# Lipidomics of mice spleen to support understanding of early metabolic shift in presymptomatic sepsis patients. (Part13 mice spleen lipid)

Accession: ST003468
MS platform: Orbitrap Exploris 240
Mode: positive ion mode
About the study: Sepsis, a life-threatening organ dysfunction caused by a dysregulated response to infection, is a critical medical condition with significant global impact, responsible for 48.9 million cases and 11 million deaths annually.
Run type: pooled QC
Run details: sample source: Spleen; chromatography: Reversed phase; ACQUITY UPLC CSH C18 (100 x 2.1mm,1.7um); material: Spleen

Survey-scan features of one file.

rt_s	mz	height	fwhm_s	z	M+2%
256	723.143	3.7e6	5	1	50
256	707.169	3.5e6	5	1	47
256	505.086	2.7e6	5	1	33
256	521.118	1.3e6	5	1	34
256	778.211	8.0e5	5	1	56
256	653.124	5.7e5	5	1	45
257	744.261	3.3e6	5	1	48
257	716.229	4.9e5	5	1	43
258	812.544	2.2e6	5	1	14
259	538.181	3.2e6	5	1	32
259	223.064	8.3e5	12	-	-
259	795.517	5.2e5	5	1	-
259	431.104	4.6e5	5	1	-
260	598.149	1.5e6	5	1	50
260	224.128	9.4e5	54	-	-
260	656.190	6.6e5	5	1	36
261	926.249	1.1e6	5	1	83
262	711.112	4.7e5	6	-	-
262	726.531	1.1e6	4	1	18
262	670.468	8.6e5	4	1	-
262	843.077	5.3e5	5	1	72
263	714.250	3.8e6	5	1	45
263	818.243	2.7e6	7	1	-
263	850.179	1.5e6	5	1	57
263	821.243	9.2e5	7	-	-
263	731.141	7.0e5	7	1	-
263	878.210	7.0e5	5	1	82
263	504.389	6.8e5	5	2	-
263	864.195	6.8e5	5	1	54
263	838.559	4.7e5	5	1	-
264	429.089	1.6e6	8	1	29
264	313.114	4.6e5	4	-	-
264	783.110	5.2e6	7	1	68
264	804.227	3.5e6	7	1	59
265	727.143	5.1e6	7	1	56
265	852.230	3.2e6	5	-	-
265	808.224	1.9e6	8	1	47
265	820.242	1.6e6	7	-	-
265	503.887	1.2e6	6	1	-
265	767.135	1.1e6	5	1	63
265	788.196	9.6e5	8	-	-
265	789.197	7.9e5	7	-	-
265	776.194	5.7e5	7	1	58
265	856.227	5.6e5	5	-	-
265	734.242	5.6e5	8	1	-
266	745.154	2.0e6	5	1	69
266	822.237	7.4e5	9	1	47
266	801.119	6.0e5	4	1	57
266	632.224	5.1e5	6	1	29
266	496.472	4.4e5	4	-	-
266	758.276	5.2e6	7	1	48
266	836.253	3.5e6	6	1	57
266	771.518	8.1e5	5	-	-
266	785.147	7.6e5	10	1	61
266	577.127	5.4e5	6	-	-
266	337.274	5.1e5	4	-	-
267	788.544	2.2e6	5	1	14
268	221.084	2.1e6	5	-	-
268	422.399	2.0e6	4	1	-
268	535.170	1.8e6	9	-	-
268	1028.226	1.8e6	4	1	74
268	536.170	1.2e6	5	-	-
268	537.169	7.3e5	5	-	-
268	223.059	4.8e5	4	-	-
269	972.164	4.6e6	5	1	76
269	580.228	2.9e6	5	1	30
269	239.095	2.1e6	5	-	-
269	926.249	1.0e6	5	1	63
269	573.125	6.6e5	5	1	-
270	431.068	1.8e6	5	1	21
271	505.086	1.4e6	6	-	-
271	857.615	5.9e5	4	1	-
271	507.084	4.6e5	6	1	-
272	822.482	4.7e6	4	1	22
272	843.601	6.9e5	5	1	-
272	829.584	2.3e6	4	1	15
272	714.249	2.0e6	5	1	44
273	412.305	5.8e5	5	-	-
274	751.619	3.4e6	5	1	-
274	836.200	2.2e6	5	1	72
274	823.604	1.2e6	4	1	-
274	639.179	5.2e5	5	-	-
274	762.216	4.6e5	5	-	-
274	763.220	4.6e5	5	1	-
274	202.078	5.9e6	5	1	-
274	355.070	3.7e6	5	1	20
274	297.082	3.5e6	5	1	14
274	654.210	3.1e6	5	1	53
274	376.313	2.9e6	5	2	-
274	614.110	1.5e6	5	-	-
274	225.043	1.0e6	5	-	-
274	892.261	5.4e5	6	1	86
275	299.062	6.5e6	4	1	9
275	614.228	1.6e6	5	-	-
275	281.051	1.5e6	4	-	-
275	633.092	1.2e6	6	1	64
275	373.081	1.2e6	4	1	-
275	203.086	1.1e6	5	-	-
275	1000.195	8.4e5	5	1	67
275	638.179	5.9e5	4	-	-
275	360.363	5.7e5	9	-	-
275	227.022	5.0e5	3	-	-
275	377.316	4.8e5	5	-	-
275	288.922	4.6e5	11	-	-
275	300.145	4.5e5	49	-	-
276	554.442	4.6e6	5	1	8
276	626.180	1.1e6	6	1	-
276	896.165	6.0e5	10	-	-
277	834.274	9.6e5	7	1	60
277	898.164	4.8e5	11	-	-
278	778.211	1.6e6	6	1	57
278	658.439	1.1e6	4	1	-
278	799.140	7.0e5	7	1	66
278	585.349	5.1e5	3	-	-
278	656.225	5.2e5	5	1	36
279	743.174	2.4e6	5	1	56
279	806.243	2.0e6	5	1	54
279	490.232	2.0e6	5	1	21
279	783.166	1.3e6	6	1	51
279	653.124	9.8e5	7	1	54
279	820.259	6.9e5	7	-	-
279	821.259	5.9e5	6	1	37
281	888.575	6.2e5	3	-	-
282	926.249	1.0e6	3	1	-
282	929.248	4.3e5	3	-	-
283	580.228	2.2e6	3	1	-
283	535.170	1.6e6	3	-	-
283	573.126	1.2e6	2	-	-
283	579.105	1.1e6	3	-	-
283	574.128	7.7e5	2	-	-
285	519.139	6.0e6	7	-	-
285	430.089	5.1e6	5	-	-
285	837.292	3.2e6	8	-	-
285	827.244	2.2e6	5	-	-
286	268.978	5.9e6	7	-	-
286	809.261	4.8e6	7	-	-
286	281.051	4.1e6	7	-	-
286	520.139	3.6e6	7	-	-
286	248.059	3.3e6	7	-	-
286	802.248	2.4e6	5	-	-
287	803.244	6.0e6	8	-	-
287	227.022	4.4e6	4	-	-
287	415.036	4.0e6	5	-	-
287	790.248	3.3e6	10	-	-
287	505.105	3.2e6	5	-	-
287	431.087	3.0e6	5	-	-
287	448.117	2.6e6	7	-	-
287	227.449	1.7e6	5	-	-
287	297.082	6.6e6	5	-	-
287	447.117	4.6e6	8	-	-
287	761.209	4.3e6	7	1	-
287	504.108	4.2e6	5	-	-
287	791.248	4.2e6	6	1	-
287	308.026	2.8e6	7	-	-
287	315.093	2.7e6	5	-	-
287	521.137	2.7e6	5	-	-
288	821.281	5.5e6	9	-	-
288	779.305	4.0e6	5	-	-
288	746.191	2.5e6	6	-	-
289	301.059	2.2e6	9	-	-
290	670.468	5.9e6	5	1	-
290	822.278	2.6e6	9	-	-
290	667.177	1.9e6	3	-	-
291	927.250	1.6e6	2	-	-
291	628.195	2.6e6	40	-	-
291	669.175	5.6e5	3	-	-
292	913.197	2.4e6	5	1	49
293	912.197	2.6e6	5	-	-
293	573.126	1.9e6	4	1	34
293	751.619	1.9e6	5	1	-
293	376.314	1.3e6	4	-	-
293	557.152	7.7e5	3	-	-
293	838.561	1.7e6	5	1	-
293	629.196	1.2e6	35	-	-
297	705.212	2.0e6	18	1	18
297	763.110	1.1e6	3	-	-
297	645.476	9.0e5	7	1	-
297	655.103	5.6e5	4	1	-
297	783.109	3.9e6	6	1	59
297	788.196	1.9e6	5	1	-
297	804.226	1.6e6	5	1	58
297	819.241	1.5e6	5	-	-
297	764.106	8.5e5	4	-	-
297	672.242	7.1e5	16	-	-
297	865.577	5.9e5	5	-	-
298	730.245	1.2e6	5	1	58
298	554.174	6.7e5	15	-	-
298	759.277	5.2e5	6	-	-
298	864.231	1.3e6	12	3	-
298	645.978	8.5e5	5	2	-
298	866.231	8.0e5	12	1	-
299	802.162	1.6e6	5	1	36
299	752.546	7.8e5	5	1	-
299	696.483	7.2e5	4	1	-
299	878.248	4.2e5	12	-	-
301	503.108	5.2e6	5	1	35
301	624.255	1.6e6	5	1	35
301	596.223	1.4e6	12	1	-
301	579.196	6.3e5	8	-	-
302	686.182	1.1e6	5	1	47
